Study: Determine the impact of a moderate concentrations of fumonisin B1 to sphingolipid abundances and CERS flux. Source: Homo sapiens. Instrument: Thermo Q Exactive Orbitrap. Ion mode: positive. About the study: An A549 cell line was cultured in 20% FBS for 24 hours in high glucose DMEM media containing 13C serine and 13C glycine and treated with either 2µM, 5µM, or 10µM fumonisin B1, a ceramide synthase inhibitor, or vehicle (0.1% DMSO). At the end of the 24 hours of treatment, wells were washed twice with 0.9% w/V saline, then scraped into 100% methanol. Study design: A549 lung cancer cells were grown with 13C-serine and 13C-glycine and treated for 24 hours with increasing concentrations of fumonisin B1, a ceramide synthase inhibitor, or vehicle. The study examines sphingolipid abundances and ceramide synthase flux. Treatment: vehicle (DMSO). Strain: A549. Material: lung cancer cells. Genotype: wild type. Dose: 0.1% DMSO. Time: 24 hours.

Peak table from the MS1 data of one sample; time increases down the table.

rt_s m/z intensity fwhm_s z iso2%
79 332.080 1.6e5 5 - -
80 331.111 8.8e5 6 1 -
80 661.137 7.8e5 4 1 6
80 659.130 4.6e5 4 1 -
80 681.112 4.0e5 5 1 -
80 294.062 1.9e5 6 - -
81 332.039 1.6e6 7 1 4
81 683.119 5.2e5 5 1 10
81 375.036 2.5e5 5 - -
81 703.094 1.8e5 6 1 -
81 389.997 5.7e5 6 1 36
81 242.100 4.6e5 7 1 -
81 447.956 3.5e5 7 - -
81 705.101 2.6e5 5 1 -
81 507.912 2.2e5 6 - -
81 374.032 1.7e5 7 - -
82 329.923 4.7e5 15 - -
82 273.962 4.0e5 15 - -
82 389.879 2.9e5 12 - -
82 449.953 2.3e5 8 - -
82 338.051 1.6e5 17 - -
82 271.965 1.2e6 16 - -
82 383.116 4.9e5 25 1 -
82 447.838 3.2e5 11 - -
82 387.882 3.0e5 12 - -
82 331.921 2.8e5 15 - -
82 261.011 2.6e5 20 - -
82 404.015 2.0e5 6 - -
82 505.915 1.9e5 9 - -
82 378.926 1.7e5 11 - -
82 563.755 1.6e5 9 - -
82 318.970 1.5e5 17 - -
83 434.691 8.6e5 11 - -
83 445.841 2.7e5 12 - -
83 343.862 2.2e5 16 - -
83 505.797 2.1e5 8 - -
83 430.697 1.7e6 12 - -
83 374.735 1.7e6 12 - -
83 316.776 1.2e6 13 - -
83 370.741 1.1e6 12 - -
83 428.700 7.4e5 11 - -
83 260.815 4.0e5 13 - -
83 494.843 2.0e5 9 - -
84 312.782 1.1e6 13 - -
84 492.650 6.9e5 10 - -
84 486.659 4.1e5 10 - -
84 285.903 2.7e5 17 - -
85 258.818 1.9e6 14 - -
85 490.653 1.1e6 10 - -
85 488.656 1.0e6 10 - -
85 376.732 7.4e5 12 - -
85 546.614 5.9e5 9 - -
85 550.608 5.5e5 10 - -
85 318.773 3.8e5 13 - -
85 552.605 2.8e5 10 - -
85 436.688 2.8e5 10 - -
85 314.779 1.9e6 13 - -
85 432.694 1.7e6 12 - -
85 548.611 8.4e5 9 - -
85 608.567 4.9e5 10 - -
85 345.859 2.4e5 15 - -
85 544.617 2.2e5 10 - -
85 248.999 1.7e5 23 - -
85 378.729 1.5e5 13 - -
86 606.570 5.7e5 10 - -
86 604.573 3.9e5 10 - -
86 494.647 2.8e5 9 - -
86 610.564 2.6e5 9 - -
86 628.617 1.6e5 12 - -
86 461.776 1.6e5 13 - -
86 664.528 2.4e5 12 - -
86 666.526 2.3e5 11 - -
86 376.928 1.8e5 17 - -
86 287.900 1.8e5 17 - -
87 512.700 4.1e5 14 - -
87 403.817 2.1e5 15 - -
87 325.126 1.1e6 16 - -
87 616.751 2.7e5 16 - -
87 392.706 2.1e5 13 - -
87 630.614 2.0e5 11 - -
87 364.916 1.7e5 16 - -
88 394.786 6.8e5 13 - -
88 456.738 5.0e5 13 - -
88 232.154 4.2e5 10 - -
88 506.627 3.7e5 13 - -
88 452.744 3.5e5 12 - -
88 224.904 2.4e5 16 - -
88 444.674 2.3e5 13 - -
88 570.659 2.2e5 12 - -
88 598.697 1.9e5 13 - -
88 482.780 1.7e5 13 - -
88 656.656 1.6e5 12 - -
88 620.547 1.6e5 11 - -
88 388.712 6.3e5 13 - -
88 448.668 5.1e5 13 - -
88 504.629 3.5e5 11 - -
88 332.750 2.8e5 13 - -
88 274.792 2.8e5 15 - -
88 564.585 2.7e5 13 - -
88 508.624 2.6e5 12 - -
